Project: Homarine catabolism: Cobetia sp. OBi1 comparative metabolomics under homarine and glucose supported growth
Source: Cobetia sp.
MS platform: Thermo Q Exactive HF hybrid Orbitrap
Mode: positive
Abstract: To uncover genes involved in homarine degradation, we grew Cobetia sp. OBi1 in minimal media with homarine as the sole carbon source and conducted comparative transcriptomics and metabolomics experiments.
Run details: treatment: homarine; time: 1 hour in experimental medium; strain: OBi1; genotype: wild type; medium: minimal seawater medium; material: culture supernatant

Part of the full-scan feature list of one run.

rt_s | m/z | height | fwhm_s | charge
527 | 263.161 | 2.4e4 | 11 | -
527 | 200.071 | 2.2e4 | 7 | -
527 | 82.053 | 2.2e4 | 48 | -
527 | 232.061 | 2.2e4 | 8 | -
527 | 140.037 | 2.0e4 | 11 | -
528 | 158.166 | 3.5e4 | 103 | -
528 | 206.103 | 2.8e4 | 13 | -
528 | 198.149 | 2.1e4 | 10 | -
529 | 105.045 | 6.0e4 | 21 | -
529 | 65.027 | 2.7e4 | 68 | -
529 | 101.035 | 2.3e4 | 15 | -
529 | 193.134 | 2.3e4 | 8 | -
529 | 407.050 | 2.1e4 | 7 | -
530 | 136.076 | 3.5e4 | 19 | -
530 | 273.127 | 2.0e4 | 14 | -
530 | 144.102 | 1.9e4 | 12 | -
530 | 234.186 | 3.6e4 | 75 | -
530 | 238.071 | 3.6e4 | 10 | -
530 | 180.041 | 2.6e4 | 18 | -
530 | 101.080 | 2.3e4 | 5 | -
532 | 123.081 | 2.8e4 | 6 | -
532 | 285.201 | 2.1e4 | 9 | -
532 | 257.153 | 2.5e4 | 23 | -
532 | 400.888 | 2.3e4 | 41 | -
532 | 202.023 | 2.3e4 | 11 | -
532 | 400.974 | 2.2e4 | 11 | -
532 | 158.081 | 1.9e4 | 13 | -
533 | 70.066 | 2.1e5 | 12 | -
533 | 213.060 | 7.7e4 | 18 | -
533 | 93.058 | 2.3e4 | 11 | -
533 | 147.113 | 2.0e4 | 17 | -
534 | 106.053 | 4.6e4 | 53 | -
534 | 235.129 | 3.0e4 | 14 | -
534 | 164.092 | 1.9e4 | 19 | -
535 | 97.065 | 2.1e4 | 49 | -
536 | 94.046 | 2.0e5 | 13 | -
536 | 189.087 | 3.4e4 | 26 | -
537 | 60.058 | 1.3e5 | 12 | -
537 | 71.050 | 2.2e4 | 37 | -
537 | 150.103 | 2.0e4 | 16 | -
538 | 184.061 | 8.4e4 | 28 | -
538 | 160.097 | 2.5e4 | 56 | -
538 | 362.217 | 2.2e4 | 15 | -
539 | 117.074 | 5.1e4 | 13 | -
539 | 201.092 | 2.0e4 | 10 | -
539 | 119.090 | 1.9e4 | 19 | -
539 | 203.018 | 1.9e4 | 7 | -
539 | 247.166 | 1.9e4 | 10 | -
540 | 360.207 | 4.2e4 | 12 | -
540 | 277.083 | 2.5e4 | 32 | -
540 | 186.197 | 1.9e4 | 10 | -
541 | 152.071 | 2.4e4 | 13 | -
542 | 60.058 | 1.4e5 | 10 | -
542 | 431.149 | 3.8e4 | 13 | -
542 | 75.097 | 3.5e4 | 13 | -
542 | 275.091 | 3.2e4 | 103 | -
542 | 411.990 | 2.8e4 | 52 | -
542 | 84.058 | 2.7e4 | 52 | -
542 | 246.243 | 2.7e4 | 9 | -
542 | 330.264 | 2.2e4 | 9 | -
542 | 231.077 | 2.0e4 | 16 | -
543 | 361.214 | 1.8e5 | 14 | -
543 | 183.074 | 8.0e4 | 13 | -
543 | 120.096 | 5.7e4 | 13 | -
543 | 207.028 | 3.9e4 | 12 | -
543 | 354.170 | 3.6e4 | 11 | -
543 | 399.191 | 2.9e4 | 13 | -
543 | 472.162 | 2.5e4 | 9 | -
543 | 536.166 | 2.5e4 | 22 | -
543 | 157.097 | 2.4e4 | 22 | -
543 | 193.050 | 2.4e4 | 9 | -
543 | 170.072 | 2.4e4 | 15 | -
543 | 164.141 | 2.3e4 | 9 | -
543 | 158.097 | 2.2e4 | 15 | -
544 | 75.101 | 1.7e5 | 23 | -
544 | 102.056 | 4.6e4 | 16 | -
544 | 429.154 | 4.2e4 | 9 | -
544 | 124.112 | 3.7e4 | 17 | -
544 | 418.153 | 3.6e4 | 14 | -
544 | 240.087 | 2.2e4 | 5 | -
544 | 247.050 | 2.0e4 | 11 | -
545 | 115.087 | 1.5e5 | 15 | -
545 | 76.104 | 1.3e5 | 14 | -
545 | 84.045 | 1.3e5 | 13 | -
545 | 102.128 | 1.1e5 | 63 | -
545 | 373.096 | 1.0e5 | 11 | -
545 | 407.171 | 8.1e4 | 13 | -
545 | 134.081 | 7.5e4 | 12 | -
545 | 166.054 | 4.7e4 | 12 | -
545 | 74.024 | 3.9e4 | 14 | -
545 | 232.068 | 3.0e4 | 9 | -
545 | 131.082 | 2.6e4 | 41 | -
545 | 166.087 | 2.3e4 | 30 | -
545 | 310.045 | 2.2e4 | 24 | -
545 | 278.904 | 1.9e4 | 6 | -
545 | 81.054 | 1.9e4 | 22 | -
545 | 212.212 | 1.9e4 | 27 | -
546 | 130.050 | 1.5e5 | 13 | -
546 | 162.089 | 3.7e4 | 10 | -
546 | 721.508 | 2.8e4 | 18 | -
